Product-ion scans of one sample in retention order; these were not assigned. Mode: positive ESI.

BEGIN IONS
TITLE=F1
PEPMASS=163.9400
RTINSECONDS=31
91.0556 17
97.9694 17
97.9911 10
99.0229 8
100.9318 9
102.9479 12
103.0542 68
103.0710 12
107.0492 13
113.9657 7
118.9225 8
118.9442 11
119.9435 7
120.0812 100
121.0148 12
121.0804 7
124.0867 9
126.9662 8
136.9522 5
139.9789 9
147.0147 9
147.9562 13
152.9543 11
161.9047 7
END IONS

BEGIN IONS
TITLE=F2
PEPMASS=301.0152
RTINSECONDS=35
107.0605 17
108.0682 25
127.0872 3
129.1044 4
131.0585 3
132.1015 4
139.0561 2
143.0599 3
146.0743 3
147.0749 3
159.0774 5
160.0843 3
168.0519 3
169.0624 15
170.0717 6
171.1173 3
184.1524 2
185.0817 73
186.0894 100
187.0902 16
188.0994 3
204.0306 26
206.0295 7
219.0410 10
221.0576 65
222.0603 10
223.0553 21
224.0559 2
END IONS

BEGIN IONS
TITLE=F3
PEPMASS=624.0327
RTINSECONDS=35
393.9704 3
455.9859 3
475.9917 3
477.9873 6
540.0047 13
558.0153 4
622.0287 100
624.0308 2
END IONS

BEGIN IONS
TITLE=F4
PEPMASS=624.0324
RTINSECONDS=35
331.9511 2
393.9693 3
413.9759 2
455.9854 2
475.9931 3
477.9882 5
540.0048 14
558.0145 4
622.0287 100
624.0325 3
END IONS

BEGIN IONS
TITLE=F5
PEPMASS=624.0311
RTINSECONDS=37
331.9524 3
393.9691 3
413.9751 3
415.9704 2
455.9851 2
475.9922 4
477.9882 5
540.0052 11
541.0049 2
558.0129 4
622.0282 100
624.0301 3
END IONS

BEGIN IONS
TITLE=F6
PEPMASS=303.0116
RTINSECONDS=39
100.0740 3
107.0598 12
108.0686 26
109.0690 4
132.0604 2
142.0533 4
147.1094 2
158.0702 3
159.0800 7
160.0819 3
168.0570 4
169.0620 9
170.0711 3
179.0123 2
184.0748 2
185.0815 52
186.0892 100
186.1367 2
187.0912 23
204.0304 17
205.0352 3
206.0274 7
207.0373 2
219.0423 10
221.0589 34
222.0603 11
223.0553 27
238.9981 2
END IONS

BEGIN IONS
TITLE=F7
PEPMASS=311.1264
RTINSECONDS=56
114.0940 20
129.0986 18
149.0585 8
152.0395 10
157.1025 9
161.0132 8
170.0483 34
186.0180 8
188.0598 24
189.0657 13
198.0443 59
198.0947 24
199.0480 18
199.1136 12
204.0269 16
206.0715 12
216.0528 100
217.0558 10
218.0622 13
221.0606 10
225.0566 8
229.0191 8
234.0616 38
249.0618 9
281.0908 12
283.0934 9
295.1983 14
299.0988 15
END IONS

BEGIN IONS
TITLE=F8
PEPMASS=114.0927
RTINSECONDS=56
94.0702 14
96.0809 23
97.0626 4
97.0842 6
98.0699 8
114.0920 100
END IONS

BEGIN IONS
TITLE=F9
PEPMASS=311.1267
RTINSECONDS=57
114.0910 29
120.0808 10
129.1021 15
136.0734 11
141.1054 8
150.0607 10
151.0805 9
152.0389 29
159.0619 18
170.0476 51
176.0462 9
186.0192 14
188.0601 36
198.0443 85
198.0952 8
199.0479 12
200.0319 9
206.0676 21
212.0631 9
216.0529 100
217.0588 31
234.0654 49
234.1039 9
260.1530 8
268.9696 8
281.0900 14
299.1035 33
300.1096 11
END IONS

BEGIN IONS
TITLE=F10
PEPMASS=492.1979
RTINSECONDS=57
136.0692 6
152.0391 7
172.0441 75
173.0442 13
188.0580 15
190.0541 100
191.0560 8
206.0672 7
208.0637 44
209.0700 9
226.0778 5
265.1220 25
266.0305 15
267.0400 8
283.1311 38
284.0408 39
284.1350 7
285.0438 6
285.1266 65
301.1413 26
302.0509 44
303.0551 7
303.1392 50
304.1411 13
379.1141 47
380.1172 8
397.1254 56
398.1274 8
END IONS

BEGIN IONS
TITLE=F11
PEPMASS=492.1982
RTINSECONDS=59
136.0705 9
152.0369 29
170.0484 17
172.0443 94
173.0493 11
188.0577 9
190.0536 100
191.0568 13
206.0706 8
208.0660 62
226.0754 12
265.1198 21
266.0300 31
267.0330 8
270.0208 8
283.1319 64
284.0397 48
284.1358 10
285.0419 13
285.1266 89
286.1291 10
301.1416 40
302.0520 58
303.1387 86
304.1418 23
379.1125 57
380.1131 16
397.1206 45
END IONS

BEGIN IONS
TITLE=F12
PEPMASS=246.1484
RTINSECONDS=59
96.0811 7
100.9650 4
114.0915 10
123.0108 4
131.0596 5
131.8459 4
133.0643 7
133.1080 4
136.0727 74
142.0692 36
144.0724 5
151.0742 100
151.1285 4
152.0373 22
152.0740 7
153.0712 8
154.0826 5
160.0793 25
162.0759 5
170.0479 36
171.0527 6
175.1164 4
188.0603 32
189.0636 5
199.1140 9
203.9999 4
206.0686 9
221.9939 5
END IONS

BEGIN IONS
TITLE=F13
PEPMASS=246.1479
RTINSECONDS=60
114.0922 14
115.0548 5
124.1200 5
130.0534 4
133.0659 5
134.0691 5
135.0745 4
136.0730 84
137.0802 5
140.0025 5
140.1507 5
141.9662 4
142.0686 11
146.0614 5
151.0753 100
151.8208 4
152.0370 37
160.0795 22
161.0737 4
170.0487 37
188.0592 30
195.2422 5
199.1112 5
202.8701 4
205.9850 5
206.0676 10
229.0822 6
238.0957 4
END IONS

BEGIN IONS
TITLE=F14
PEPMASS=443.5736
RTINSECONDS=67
142.0181 21
170.0254 38
170.9771 14
172.0402 15
188.0357 26
189.0328 13
214.0172 46
215.0239 34
216.0172 21
219.0533 17
232.0283 28
233.0354 20
251.0580 15
281.0927 30
282.0971 47
283.0962 46
286.9503 14
286.9761 13
299.1038 42
300.1048 100
301.1055 49
302.1001 17
327.1036 24
328.1023 20
329.1031 14
338.7905 16
369.7853 15
380.2874 13
END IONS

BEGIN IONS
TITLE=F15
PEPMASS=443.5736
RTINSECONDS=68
115.0826 11
120.0808 12
128.0684 11
129.0714 12
170.0244 12
188.0620 18
189.0373 17
214.0159 19
215.0162 15
215.0369 61
216.0395 25
232.0247 21
233.0414 22
251.0557 31
281.0940 27
282.0983 47
283.0957 47
284.0957 19
287.0865 12
299.1051 59
300.1053 100
300.1340 12
301.1072 33
328.1030 14
329.1047 17
330.3136 12
332.1100 14
346.0108 11
END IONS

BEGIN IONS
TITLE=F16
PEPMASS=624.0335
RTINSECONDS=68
393.9702 3
413.9773 2
455.9863 3
475.9924 3
477.9890 5
540.0057 12
558.0152 4
622.0286 100
624.0325 3
END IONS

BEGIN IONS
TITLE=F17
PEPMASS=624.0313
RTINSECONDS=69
393.9695 4
413.9753 3
415.9708 3
455.9862 3
475.9926 3
477.9875 7
540.0050 14
541.0083 2
558.0148 5
622.0287 100
624.0345 2
END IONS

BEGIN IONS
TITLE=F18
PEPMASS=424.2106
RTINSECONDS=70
152.0361 7
170.0475 8
188.0599 6
198.0430 79
199.0470 8
206.0704 3
216.0540 100
217.0548 6
218.0593 3
234.0640 26
235.0690 2
265.1237 2
283.1310 3
311.1270 24
312.1299 2
329.1371 5
END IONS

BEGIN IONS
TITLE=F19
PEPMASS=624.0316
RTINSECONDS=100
393.9692 4
415.9713 2
455.9861 2
475.9922 3
477.9884 5
540.0049 11
558.0144 4
622.0284 100
624.0326 2
END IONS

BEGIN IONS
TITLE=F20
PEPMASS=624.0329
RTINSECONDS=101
393.9694 4
413.9751 2
415.9710 2
455.9853 2
475.9930 3
477.9882 6
540.0042 12
541.0067 2
558.0153 4
622.0288 100
624.0303 2
END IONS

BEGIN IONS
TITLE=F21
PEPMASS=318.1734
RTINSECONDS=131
110.0719 100
111.0756 15
120.0815 11
129.1019 27
130.0864 35
135.0928 10
138.0664 12
139.0873 12
147.1104 13
164.1185 25
166.0617 44
167.0808 18
168.0629 13
176.1202 11
178.1323 36
179.1376 14
199.1073 10
209.1402 18
220.1074 28
223.1530 23
227.1028 19
234.1324 11
237.1329 94
238.1336 10
251.1487 33
258.1427 21
276.1529 11
290.1569 12
END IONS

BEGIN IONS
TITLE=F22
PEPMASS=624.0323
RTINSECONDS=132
393.9685 4
413.9754 3
415.9714 2
455.9858 3
475.9915 3
477.9876 5
540.0053 13
558.0129 5
622.0287 100
624.0319 2
END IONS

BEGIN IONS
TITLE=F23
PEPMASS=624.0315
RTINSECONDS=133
393.9690 3
413.9749 2
415.9705 2
455.9850 3
475.9913 4
477.9880 4
540.0050 12
541.0070 2
558.0156 4
622.0281 100
624.0299 2
END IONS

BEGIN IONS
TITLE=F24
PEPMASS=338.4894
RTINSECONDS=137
91.0542 23
110.0707 100
115.0874 16
120.0800 40
124.0689 20
129.1016 35
130.0658 34
132.0821 21
136.0753 63
141.1006 16
142.0662 21
144.0793 15
147.1149 19
150.0635 20
158.0915 23
159.0900 47
166.0536 16
167.0892 18
169.0978 22
195.0887 18
202.1073 18
204.1356 18
221.1006 15
223.0954 20
225.1041 29
234.1004 18
252.0971 21
262.1194 16
END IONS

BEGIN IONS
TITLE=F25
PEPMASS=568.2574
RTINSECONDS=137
159.0763 68
160.0779 16
173.1227 19
177.0470 14
182.0805 43
187.0700 100
193.1063 14
195.1114 11
201.1220 21
203.1304 15
237.1257 15
258.1456 34
265.1159 19
268.1214 13
279.2400 13
283.1273 95
284.1306 24
286.1396 66
286.1740 12
287.1396 13
293.1104 17
341.1779 16
369.1693 12
387.1850 12
420.7142 13
458.3239 13
470.9338 12
550.2519 16
END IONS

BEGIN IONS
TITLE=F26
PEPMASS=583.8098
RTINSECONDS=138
113.0704 18
120.0800 33
129.1020 100
131.0805 23
141.0647 82
145.0605 17
147.1129 32
153.0644 13
159.0769 33
170.0917 20
197.1688 12
198.0853 91
216.0982 27
226.1194 17
230.1160 12
241.1295 15
244.1269 12
261.1534 33
276.1693 20
328.1622 18
360.1545 13
368.7192 16
374.2381 21
434.1956 12
440.7509 17
476.2811 12
502.3326 15
583.8091 33
END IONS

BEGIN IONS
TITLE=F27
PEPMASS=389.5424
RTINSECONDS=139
101.0710 17
103.0535 8
113.0708 20
117.0659 8
120.0803 62
129.0642 11
129.1020 100
130.0872 13
131.0815 21
141.0651 21
145.0608 35
147.1129 12
159.0758 19
184.1086 14
197.1631 8
198.0871 16
207.1114 23
209.0908 21
214.0830 13
224.1746 14
226.1171 11
232.0923 20
244.1303 18
246.1227 11
261.1548 20
276.1692 17
374.2343 10
379.1584 11
END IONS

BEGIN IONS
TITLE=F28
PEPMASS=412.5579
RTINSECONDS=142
119.0484 10
129.1022 30
130.0867 11
136.0756 100
137.0791 12
147.1125 12
155.1176 22
157.1333 9
172.1435 7
182.1292 5
183.1119 6
185.1286 13
187.1070 29
193.0969 36
194.1003 7
221.0917 20
237.1329 5
240.1337 6
243.1806 6
251.1028 7
256.1620 8
258.1447 17
276.1546 11
279.0963 13
295.2121 9
313.2224 8
336.1174 15
384.2604 11
END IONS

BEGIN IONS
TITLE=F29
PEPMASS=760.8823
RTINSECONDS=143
102.0548 11
130.0490 11
141.1017 14
169.0973 45
195.0755 14
213.0868 20
240.1337 52
241.0809 32
259.0911 21
298.1374 11
311.1700 11
337.1869 10
342.1286 100
343.1310 22
360.1379 29
408.2242 14
413.1646 61
414.1663 16
426.2344 11
431.1748 27
432.1795 10
444.2428 37
479.2627 12
541.2964 16
542.2997 10
545.7990 18
612.3334 21
683.3677 14
END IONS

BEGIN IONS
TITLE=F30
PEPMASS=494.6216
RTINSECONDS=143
120.0794 18
129.0668 17
129.1040 89
130.1032 21
131.0816 21
136.0760 25
158.0924 24
165.0551 17
168.0764 20
169.0949 20
169.1312 26
175.1182 37
183.1142 28
185.0524 35
186.0834 31
187.1076 100
187.1434 21
188.1092 19
201.1288 28
202.0796 21
215.1040 40
226.1157 17
230.0763 41
244.0908 20
262.1402 29
281.1453 29
282.1490 22
306.7028 18
END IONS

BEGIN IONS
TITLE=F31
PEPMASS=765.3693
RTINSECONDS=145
110.0715 99
157.0966 13
175.1185 35
181.1084 38
209.1023 65
238.1274 25
248.1151 30
266.1230 20
287.1327 17
294.1190 15
337.1601 25
337.1959 84
365.1925 63
366.1938 14
408.2335 36
409.2383 21
417.2439 15
436.2300 33
488.2805 39
622.2933 14
623.2874 15
651.8044 39
652.3055 20
687.8180 12
745.3809 36
746.3797 13
756.3574 14
765.3680 100
END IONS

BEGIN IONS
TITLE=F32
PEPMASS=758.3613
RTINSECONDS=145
93.0428 12
110.0708 100
175.1183 28
181.1087 22
192.0764 16
201.0889 17
209.0997 42
238.1313 14
240.1304 18
248.1159 22
249.1352 18
266.1229 24
337.1956 59
338.1998 25
342.1270 25
365.1919 25
400.2111 15
408.2328 27
409.2421 17
436.2315 25
471.2521 12
488.2810 24
541.2979 12
612.3466 13
644.7953 35
645.2998 26
708.8179 14
758.3658 45
END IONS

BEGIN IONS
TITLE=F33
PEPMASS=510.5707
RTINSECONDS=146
102.0531 23
110.0691 99
116.0675 13
119.0477 13
136.0728 100
137.0739 12
157.1303 16
164.1134 14
173.0873 28
175.1151 54
181.1051 18
185.1232 17
201.0808 28
209.0971 30
215.1329 13
248.1090 21
266.1177 35
269.1176 18
287.1276 25
304.1554 30
337.1525 14
337.1901 20
365.1841 19
379.1760 14
408.2202 15
417.2353 26
436.2204 13
488.2704 40
END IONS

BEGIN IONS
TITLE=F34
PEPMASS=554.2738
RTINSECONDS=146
115.0844 7
129.0990 17
130.0828 8
136.0725 35
143.0775 22
147.1095 12
157.1295 100
158.1318 9
185.1238 78
186.1281 14
187.1035 7
193.0919 17
211.1390 7
214.1138 7
215.0984 9
221.0858 16
245.0695 10
256.1584 36
257.1602 9
258.1376 22
276.1483 19
279.0910 16
292.1204 11
336.1108 25
337.1128 8
375.2142 15
407.1464 26
490.2416 14
END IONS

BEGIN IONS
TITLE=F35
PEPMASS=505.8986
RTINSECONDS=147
104.0509 19
110.0684 97
129.0637 24
129.0987 29
136.0726 100
143.1126 19
157.1016 24
157.1289 21
158.0895 25
175.1142 53
185.1219 21
201.0799 19
209.0973 57
215.1324 24
235.1067 20
244.1286 22
244.1565 20
248.1061 22
259.1475 32
266.1193 29
267.1168 23
269.1171 26
287.1320 33
304.1541 25
329.1387 18
365.1840 27
436.2135 23
488.2688 39
END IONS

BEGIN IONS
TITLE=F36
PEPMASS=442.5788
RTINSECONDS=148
129.0997 100
141.0989 48
143.0412 37
143.1146 36
155.1128 45
157.1310 28
158.0883 29
159.0886 18
168.0735 28
169.0927 84
175.1139 82
183.1086 29
185.0515 71
186.0837 30
195.0350 31
202.0777 21
212.1335 19
213.0458 26
230.0722 47
230.1432 23
238.1121 23
254.1437 20
263.0966 20
271.1688 47
280.1231 28
298.1337 21
359.2302 21
439.2543 36
END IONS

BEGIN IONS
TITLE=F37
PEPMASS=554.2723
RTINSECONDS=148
102.0526 23
129.0999 51
136.0735 32
143.0787 56
148.0558 26
155.0783 27
155.1133 26
157.1296 100
171.1088 21
185.1240 67
186.1248 22
193.0914 48
199.0970 23
214.1091 28
221.0895 23
229.1122 22
230.1435 23
256.1598 33
258.1393 33
271.1272 19
276.1518 23
279.0925 23
327.1969 21
336.1085 31
356.2605 21
358.1064 22
407.1437 35
478.2167 18
END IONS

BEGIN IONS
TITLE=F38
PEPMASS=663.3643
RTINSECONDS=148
129.0975 23
147.1078 13
173.1276 17
175.1137 33
185.0499 17
186.1179 12
198.0796 13
202.0760 13
212.0629 14
213.0472 15
215.1338 15
216.0929 15
228.1693 13
230.0719 100
249.1180 20
271.1715 12
282.1778 12
315.1567 28
343.1519 19
344.1571 20
357.2388 16
456.2784 29
457.2794 19
483.7800 13
511.2739 13
584.3710 12
628.3200 12
663.3666 25
END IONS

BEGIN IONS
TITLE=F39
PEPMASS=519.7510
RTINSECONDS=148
120.0779 36
129.0639 26
129.0996 100
130.1019 19
133.0566 22
136.0724 36
141.0635 52
153.0615 16
155.1169 18
157.0954 21
159.0725 18
170.0906 17
175.1138 23
183.1471 16
198.0833 48
199.1064 17
214.0746 18
215.1332 40
216.0917 17
244.1534 24
262.1481 20
272.1170 16
276.1588 21
294.1731 18
321.1560 20
363.1971 16
374.2313 33
498.2484 17
END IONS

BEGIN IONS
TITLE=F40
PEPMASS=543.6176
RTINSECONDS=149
101.0700 14
110.0720 14
127.0505 24
129.1025 67
145.0600 15
147.1158 14
156.0777 14
171.1137 16
173.0556 22
183.1143 25
185.0948 42
187.0735 18
199.1093 16
201.1237 21
213.0880 56
216.0963 15
226.1565 100
246.1818 17
256.1284 19
258.1482 17
283.1455 18
284.1263 71
286.1383 37
325.2244 21
355.1996 22
365.1527 15
383.1966 15
471.3298 39
END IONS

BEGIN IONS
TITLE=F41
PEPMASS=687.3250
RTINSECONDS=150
102.0556 26
110.0716 59
136.0798 20
148.0615 52
157.1338 23
185.1287 33
201.0861 29
209.1030 23
221.0927 25
226.1555 20
244.1664 20
261.1460 72
262.1484 24
282.1819 24
309.1678 28
337.1981 58
365.1942 49
408.2347 30
421.6909 23
422.1910 26
436.2349 39
443.7091 20
460.1561 20
493.2515 20
521.7333 100
522.2389 58
557.2625 25
622.2965 35
END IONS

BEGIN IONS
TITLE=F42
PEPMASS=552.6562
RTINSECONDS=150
129.0722 25
129.1033 27
131.0787 18
136.0764 33
155.1166 27
173.1290 100
175.1210 35
185.1656 61
195.1165 25
200.1440 36
201.1236 68
213.0909 20
213.1580 29
215.1384 30
228.1361 26
243.1151 30
251.1596 19
255.1041 17
258.1472 33
271.1810 18
272.1768 22
281.1264 27
296.1986 21
368.2055 18
385.2157 26
469.2108 19
506.3212 18
531.2870 19
END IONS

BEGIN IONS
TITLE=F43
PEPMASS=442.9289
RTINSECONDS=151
129.1027 24
130.0873 11
141.1031 8
147.1132 19
154.0514 8
169.1348 14
171.0767 8
181.1339 12
182.1319 10
189.0876 38
197.1290 15
199.1811 9
215.1406 16
217.0825 66
221.1267 10
230.1515 11
242.1147 15
248.1615 40
269.1985 10
298.1422 11
316.1982 14
326.1826 13
330.1667 24
344.1946 100
345.1967 16
361.2467 8
413.2036 8
441.2477 36
END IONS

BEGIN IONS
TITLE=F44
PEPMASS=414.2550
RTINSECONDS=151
110.0717 22
112.0876 22
120.0824 20
129.1030 52
130.0885 27
147.1127 22
157.0976 49
158.0932 28
159.0766 38
167.0833 23
173.1291 71
175.1187 90
176.1206 20
181.0963 24
184.0756 27
185.0920 89
185.1660 62
199.1049 30
199.1820 100
209.0969 26
215.1407 35
227.1759 33
242.1137 47
260.1231 22
260.1995 29
271.1778 33
358.2109 29
375.2345 40
END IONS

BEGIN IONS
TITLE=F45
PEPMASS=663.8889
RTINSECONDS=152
127.0870 9
129.1032 100
130.0851 18
147.1131 34
155.0806 10
155.1177 14
182.1299 19
184.1111 9
197.1281 9
200.1402 26
212.1408 12
217.0843 10
230.1496 20
242.1167 10
248.1611 71
249.1659 15
266.1883 9
294.1833 16
313.1562 10
323.2089 9
344.1928 11
351.2015 11
361.2466 14
418.2193 10
474.3278 13
526.2906 9
623.3442 11
663.8890 89
END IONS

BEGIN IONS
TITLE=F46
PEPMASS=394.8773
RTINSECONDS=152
103.0576 25
110.0716 100
120.0831 82
129.1030 67
130.0870 51
136.0610 27
143.1184 42
147.1150 31
157.0631 24
166.0859 47
171.1124 37
173.1280 27
175.0690 27
181.1039 33
182.0987 26
183.1525 24
201.1239 68
207.1134 34
209.1039 40
217.1359 33
229.1182 30
231.1165 25
232.1187 29
235.1067 36
245.1264 24
248.1626 37
322.1907 33
329.1728 30
END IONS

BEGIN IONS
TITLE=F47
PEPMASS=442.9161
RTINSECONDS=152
129.0997 32
130.0832 16
141.0984 14
147.1090 16
155.0765 11
159.0886 11
169.0933 9
169.1291 22
181.1302 12
189.0813 39
197.1220 12
199.1768 15
215.1331 19
217.0765 52
221.1216 9
227.1682 9
230.1443 8
242.1080 15
248.1540 33
269.1898 9
284.1527 9
298.1319 12
316.1892 13
327.1601 10
330.1562 18
344.1839 100
345.1886 18
441.2357 21
END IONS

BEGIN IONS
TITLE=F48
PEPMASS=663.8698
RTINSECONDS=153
129.0988 100
130.0866 49
140.0630 18
141.0992 20
142.1192 19
147.1102 20
155.1131 20
159.0885 20
169.0909 26
173.0877 23
173.1251 44
200.1366 26
226.1115 18
229.1071 20
248.1545 64
269.1855 25
270.1301 18
294.1716 23
295.1801 27
361.2368 28
375.2367 20
410.2307 17
428.2533 18
452.2497 22
533.3038 18
561.2387 21
622.0166 27
663.8661 70
END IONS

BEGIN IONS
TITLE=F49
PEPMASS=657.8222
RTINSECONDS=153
129.0994 17
167.0784 16
173.1248 11
184.1039 23
185.0892 19
186.1191 15
199.0663 11
200.1334 15
212.0982 100
213.1002 13
214.1136 26
227.0997 10
245.0709 15
261.1490 23
280.1585 20
325.1793 46
326.1796 13
348.1791 27
379.2302 19
424.2469 15
438.1518 16
461.2601 12
534.7941 17
535.2968 14
551.2329 15
645.3412 80
646.3450 30
647.3434 12
END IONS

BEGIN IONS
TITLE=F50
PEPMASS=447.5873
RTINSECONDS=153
110.0689 25
120.0791 35
129.0983 31
132.0775 15
136.0735 27
137.0757 12
141.0982 13
142.0981 13
143.1128 17
144.0757 15
147.1107 21
159.0888 100
169.0958 21
169.1290 14
175.1143 15
197.0891 14
201.1190 21
215.1340 22
217.0760 27
248.1525 14
249.1162 12
259.1013 68
296.1543 13
327.1639 13
340.1880 15
358.2015 25
359.1996 13
361.2334 14
END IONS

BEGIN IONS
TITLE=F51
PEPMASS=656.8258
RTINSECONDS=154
129.1010 20
130.0825 13
157.0916 18
167.0777 27
184.1045 20
185.0866 23
195.0710 22
199.1052 13
212.0975 100
213.0995 13
214.1130 14
226.1111 18
227.0989 19
228.1268 20
244.1234 18
261.1465 22
280.1591 24
298.1675 25
325.1799 53
326.1802 14
348.1808 35
409.2063 13
499.2377 14
534.7953 26
551.2424 15
569.2360 13
645.3416 72
646.3378 17
END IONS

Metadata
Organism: Homo sapiens
MS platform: maXis
Study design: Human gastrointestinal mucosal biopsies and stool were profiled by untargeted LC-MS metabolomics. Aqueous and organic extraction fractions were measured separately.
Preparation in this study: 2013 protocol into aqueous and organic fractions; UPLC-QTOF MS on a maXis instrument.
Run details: method: organic extract, maXis; material: gastrointestinal mucosal biopsy or stool
Title: Human dataset
Keywords: Human, Gastrointestinal tract
